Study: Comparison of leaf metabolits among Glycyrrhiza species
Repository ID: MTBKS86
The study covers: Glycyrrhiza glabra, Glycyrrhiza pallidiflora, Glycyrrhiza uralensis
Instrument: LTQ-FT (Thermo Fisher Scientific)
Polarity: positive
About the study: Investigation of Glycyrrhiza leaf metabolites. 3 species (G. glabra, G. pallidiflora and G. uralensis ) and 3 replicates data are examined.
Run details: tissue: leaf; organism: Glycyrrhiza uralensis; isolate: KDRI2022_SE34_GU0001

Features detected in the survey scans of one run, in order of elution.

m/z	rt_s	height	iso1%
348.584	1571	2.2e4	36
451.110	1571	1.7e4	-
719.109	1573	6.2e4	36
716.136	1573	4.7e4	77
468.150	1573	4.1e4	23
1415.298	1573	3.7e4	77
1393.315	1573	3.6e4	69
348.572	1573	2.9e4	67
348.581	1573	2.9e4	-
1169.261	1573	2.8e4	48
593.116	1573	2.0e4	88
388.571	1573	1.9e4	48
289.071	1573	1.7e4	-
697.178	1574	7.0e4	32
308.001	1574	5.3e4	-
683.183	1574	2.8e4	37
423.090	1574	2.6e4	-
719.162	1574	1.8e4	35
700.209	1574	1.7e4	-
705.165	1576	3.2e4	33
811.402	1576	2.1e4	-
371.207	1576	2.0e4	-
811.921	1576	1.9e4	-
810.875	1577	2.7e4	-
418.135	1577	1.7e4	-
469.354	1579	1.7e4	-
379.039	1581	2.4e4	-
271.188	1581	2.2e4	-
705.237	1584	2.7e4	-
700.282	1584	2.2e4	41
619.164	1586	3.1e4	25
597.182	1586	2.5e4	33
788.246	1586	2.1e4	39
614.209	1586	2.0e4	38
380.032	1588	5.4e4	-
624.287	1590	1.8e4	33
235.181	1591	9.4e4	-
309.999	1591	3.9e4	-
702.298	1591	2.9e4	31
707.253	1593	2.9e4	33
380.032	1596	5.8e4	-
379.039	1596	2.5e4	-
609.294	1596	2.3e4	-
411.163	1596	2.1e4	-
424.070	1596	1.7e4	-
377.042	1598	3.9e4	-
406.207	1598	1.9e4	-
423.090	1598	1.9e4	-
282.572	1599	4.0e4	-
282.578	1599	3.0e4	21
587.114	1599	2.1e4	-
282.576	1599	1.8e4	40
388.124	1600	4.7e4	27
308.001	1602	4.2e4	-
727.172	1603	8.7e4	36
749.155	1603	2.8e4	38
727.137	1603	1.8e4	42
388.124	1605	5.9e4	21
393.079	1605	3.7e4	-
470.166	1605	1.9e4	-
867.215	1609	4.3e4	56
271.188	1609	2.7e4	-
423.090	1609	1.9e4	-
308.001	1611	4.7e4	-
773.215	1611	3.6e4	48
473.106	1611	2.9e4	-
340.160	1611	1.8e4	-
379.039	1613	2.6e4	-
611.288	1615	2.1e4	-
510.179	1615	1.7e4	-
821.140	1617	2.1e4	46
345.116	1618	5.7e4	16
799.158	1618	5.2e4	32
340.160	1618	3.6e4	-
656.292	1620	6.0e4	29
847.252	1620	2.0e4	35
661.247	1622	4.2e4	31
377.042	1624	3.8e4	-
497.163	1624	3.2e4	-
492.208	1624	2.9e4	-
379.039	1624	2.8e4	11
470.223	1627	1.7e4	-
380.032	1628	5.0e4	-
649.108	1630	2.2e4	-
343.081	1631	4.1e4	43
282.567	1631	3.7e4	-
293.563	1631	2.8e4	-
1152.257	1631	2.2e4	-
587.129	1632	9.7e4	-
866.204	1632	8.5e4	103
1151.199	1632	3.8e4	52
293.568	1632	3.3e4	-
866.153	1632	2.4e4	92
564.652	1632	2.1e4	-
1151.788	1632	1.8e4	-
547.145	1634	7.3e4	32
283.074	1634	6.2e4	-
866.688	1634	3.0e4	-
283.082	1634	2.7e4	-
445.113	1634	1.9e4	-
564.630	1634	1.7e4	-
283.077	1635	3.6e4	-
1430.352	1636	2.0e4	153
564.653	1636	2.0e4	-
456.213	1636	1.8e4	-
1131.311	1638	9.2e4	25
565.119	1638	8.8e4	-
1129.220	1638	7.4e4	53
568.163	1638	4.0e4	-
529.134	1638	3.5e4	-
282.568	1639	4.8e4	-
1148.278	1639	4.5e4	152
1092.993	1639	1.8e4	-
282.582	1641	9.2e4	-
587.150	1641	5.3e4	-
282.584	1641	3.7e4	-
1173.430	1641	3.2e4	74
427.103	1641	1.9e4	-
584.623	1641	1.8e4	37
236.184	1642	1.9e4	-
343.082	1643	3.6e4	35
293.569	1643	3.3e4	-
331.102	1643	2.4e4	-
649.108	1643	2.2e4	-
533.127	1645	2.3e4	-
415.157	1646	4.1e4	45
393.175	1646	4.0e4	-
331.103	1648	3.3e4	-
651.156	1648	2.5e4	40
979.308	1648	1.8e4	60
1067.266	1648	1.7e4	-
691.149	1648	1.7e4	-
503.116	1649	4.5e4	26
481.134	1649	2.4e4	-
412.215	1651	2.7e4	-
319.081	1651	1.9e4	-
417.171	1651	1.9e4	-
235.178	1652	6.0e4	-
410.191	1652	2.8e4	15
415.146	1652	2.2e4	25
393.165	1652	1.9e4	-
235.181	1654	9.5e4	-
413.220	1654	1.8e4	-
380.032	1655	6.0e4	20
649.138	1655	5.9e4	41
627.129	1655	2.5e4	27
703.116	1655	1.8e4	-
412.223	1655	1.7e4	-
681.136	1657	9.0e4	28
681.155	1657	6.6e4	28
309.998	1657	4.5e4	16
412.206	1657	3.4e4	16
811.359	1657	3.0e4	-
340.575	1657	2.5e4	-
417.161	1657	2.5e4	-
395.191	1657	2.2e4	-
340.584	1657	1.9e4	-
806.404	1657	1.9e4	-
355.094	1660	3.6e4	12
337.090	1663	9.0e4	16
337.082	1663	1.9e4	-
595.166	1664	1.7e4	34
309.999	1667	3.4e4	-
757.219	1667	3.2e4	30
235.181	1669	9.2e4	-
377.042	1670	4.1e4	-
252.087	1670	2.2e4	-
698.193	1670	2.2e4	-
469.354	1670	1.7e4	40
410.202	1672	9.1e4	8
390.116	1672	4.6e4	-
379.039	1673	2.5e4	-
340.575	1673	1.8e4	-
311.995	1673	1.7e4	-
393.176	1675	8.2e4	-
611.161	1675	7.8e4	37
681.136	1675	6.9e4	28
385.161	1675	6.7e4	18
380.032	1675	5.4e4	-
681.155	1675	4.4e4	34
633.143	1675	3.2e4	-
416.161	1675	1.9e4	-
847.234	1677	7.8e4	43
847.204	1677	7.3e4	45
869.184	1677	3.3e4	34
869.216	1677	3.3e4	-
885.199	1677	3.1e4	29
864.278	1677	2.7e4	33
658.235	1677	2.5e4	37
494.260	1677	2.4e4	-
423.626	1677	1.9e4	-
423.615	1677	1.7e4	-
663.190	1677	1.7e4	-
579.150	1683	7.5e4	28
627.130	1683	7.3e4	28
565.147	1683	6.8e4	-
282.572	1683	4.1e4	-
282.577	1683	3.6e4	-
271.188	1683	2.8e4	-
313.578	1683	2.8e4	-
649.110	1683	2.5e4	41
1213.284	1683	2.3e4	59
615.129	1683	1.9e4	-
343.081	1683	1.7e4	-
282.578	1684	2.8e4	-
627.168	1684	2.5e4	31
445.134	1684	2.3e4	-
739.209	1684	2.1e4	-
462.161	1686	1.9e4	-
609.272	1688	3.4e4	54
467.116	1688	2.7e4	-
393.165	1688	2.6e4	-
410.191	1688	2.6e4	27
649.268	1690	8.3e4	32
644.313	1690	5.4e4	30
415.146	1690	3.0e4	23
449.108	1692	8.4e4	26
769.183	1692	2.0e4	39
703.149	1693	6.4e4	39
681.136	1693	4.2e4	-
681.155	1693	3.7e4	-
698.161	1693	2.6e4	-
698.181	1693	2.3e4	30
471.090	1693	1.7e4	-
409.150	1696	5.3e4	26
621.182	1696	4.1e4	43
426.164	1696	2.9e4	22
431.119	1696	1.7e4	-
667.151	1698	6.3e4	32
377.042	1698	3.8e4	-
426.171	1698	2.3e4	23
839.275	1698	1.9e4	-
357.115	1698	1.7e4	-
493.102	1698	1.7e4	-
265.078	1700	2.2e4	-
352.160	1701	3.1e4	-
357.116	1701	2.7e4	-
379.039	1703	2.9e4	-
739.209	1703	2.1e4	-
643.151	1705	5.9e4	31
308.001	1705	3.9e4	-
665.133	1705	2.8e4	-
611.197	1705	1.7e4	-
309.998	1707	3.6e4	-
624.260	1711	2.0e4	49
607.203	1713	3.9e4	25
591.205	1713	2.3e4	-
295.093	1713	1.9e4	-
459.114	1714	9.4e4	21
481.096	1714	8.3e4	18
791.238	1714	5.4e4	31
476.140	1714	4.0e4	-
441.090	1714	3.0e4	-
538.087	1714	2.3e4	-
786.283	1716	6.9e4	39
441.098	1716	2.1e4	-
786.242	1716	1.7e4	38
589.192	1717	7.9e4	23
475.218	1717	3.0e4	-
356.569	1717	2.0e4	-
465.103	1720	6.0e4	-
492.228	1720	3.3e4	22
497.183	1720	3.0e4	22
449.107	1720	2.3e4	49
1209.351	1720	1.7e4	-
380.032	1722	5.4e4	-
356.578	1723	8.0e4	-
735.103	1723	6.8e4	26
356.569	1723	6.6e4	22
449.108	1723	4.6e4	24
732.130	1723	3.1e4	41
356.583	1723	2.8e4	33
237.715	1723	2.6e4	-
613.161	1723	2.4e4	-
1425.305	1723	2.3e4	-
1447.286	1723	2.3e4	75
730.184	1723	2.0e4	-
735.126	1725	5.3e4	29
396.569	1725	4.3e4	48
751.104	1725	2.3e4	-
788.298	1729	2.3e4	67
793.254	1729	2.0e4	64
374.145	1730	3.4e4	-
771.271	1730	2.5e4	-
783.163	1732	8.3e4	42
805.145	1732	3.0e4	43
783.121	1732	2.0e4	37
380.032	1734	5.6e4	-
565.156	1734	4.1e4	22
473.201	1734	3.6e4	-
374.145	1737	6.3e4	12
379.100	1737	4.1e4	-
371.168	1739	2.0e4	-
473.202	1740	7.2e4	23
581.187	1740	3.0e4	-
240.548	1740	2.7e4	-
495.167	1740	2.5e4	28
319.044	1740	2.1e4	-
380.032	1742	5.9e4	22
308.001	1742	5.7e4	-
449.108	1742	2.9e4	-
416.160	1742	2.3e4	-
496.123	1742	2.1e4	-
490.212	1742	2.1e4	29
584.144	1742	1.9e4	-
415.158	1743	9.2e4	22
975.276	1743	3.7e4	42
301.052	1743	3.6e4	28
1089.373	1743	2.6e4	-
393.165	1743	1.8e4	-
456.111	1743	1.7e4	-
961.190	1744	9.1e4	43
240.545	1744	5.7e4	-
240.549	1744	5.1e4	23
983.107	1744	4.0e4	48
740.118	1744	3.6e4	78
983.147	1744	3.2e4	51
895.250	1744	3.1e4	31
240.547	1744	2.4e4	49
410.191	1744	2.0e4	-
415.146	1744	2.0e4	-
980.665	1744	1.7e4	-
500.071	1746	7.7e4	41
503.063	1746	4.6e4	28
319.045	1746	3.9e4	-
301.053	1746	3.5e4	28
651.156	1746	2.8e4	44
240.551	1746	2.6e4	45
961.129	1746	2.4e4	40
535.145	1747	3.6e4	-
271.188	1747	3.0e4	-
311.995	1747	1.9e4	-
565.051	1747	1.7e4	-
1194.279	1749	1.9e4	-
1177.253	1750	6.7e4	54
1199.235	1750	5.3e4	55
608.103	1750	4.4e4	42
377.042	1750	3.9e4	12
719.109	1752	3.7e4	30
388.571	1752	2.8e4	48
348.572	1752	1.7e4	59
380.032	1753	6.2e4	-
545.200	1753	2.2e4	-
1021.247	1753	2.2e4	47
540.244	1753	2.1e4	-
665.156	1759	3.4e4	-
380.032	1761	5.7e4	-
735.139	1765	2.8e4	28
379.039	1765	2.8e4	-
451.119	1767	3.6e4	-
446.166	1767	3.2e4	-
271.188	1767	2.8e4	-
473.202	1767	2.3e4	-
811.921	1767	2.0e4	-
495.184	1767	1.7e4	-
309.999	1769	3.3e4	18
451.121	1769	3.0e4	-
810.400	1771	3.5e4	-
933.252	1772	2.4e4	46
437.143	1772	1.9e4	-
459.125	1774	3.0e4	-
557.127	1775	9.1e4	18
751.134	1775	6.0e4	38
729.116	1775	4.4e4	-
729.138	1775	3.2e4	59
535.126	1777	5.8e4	20
535.137	1777	3.4e4	-
438.147	1777	2.5e4	-
751.121	1777	1.8e4	-
235.181	1778	9.6e4	-
456.118	1780	6.5e4	-
380.032	1780	5.8e4	22
308.001	1780	4.6e4	-
379.039	1780	2.8e4	-
1028.484	1780	2.4e4	-
730.130	1780	2.1e4	-
325.570	1780	1.8e4	-
279.076	1780	1.7e4	-
563.123	1781	3.5e4	37
1109.278	1781	3.1e4	59
727.173	1781	2.9e4	-
874.286	1781	2.4e4	-
506.187	1781	2.4e4	-
522.100	1781	2.2e4	-
673.108	1781	2.1e4	30
1094.431	1781	1.9e4	64
437.139	1781	1.8e4	-
460.130	1781	1.8e4	-
1125.241	1781	1.7e4	-
275.092	1783	7.0e4	18
438.148	1783	4.5e4	-
455.174	1783	4.2e4	-
675.190	1783	2.2e4	-
895.246	1783	2.0e4	56
325.571	1783	1.9e4	68
591.205	1783	1.8e4	-
505.119	1783	1.7e4	-
380.032	1784	6.3e4	22
562.123	1784	2.0e4	-
674.187	1786	8.8e4	83
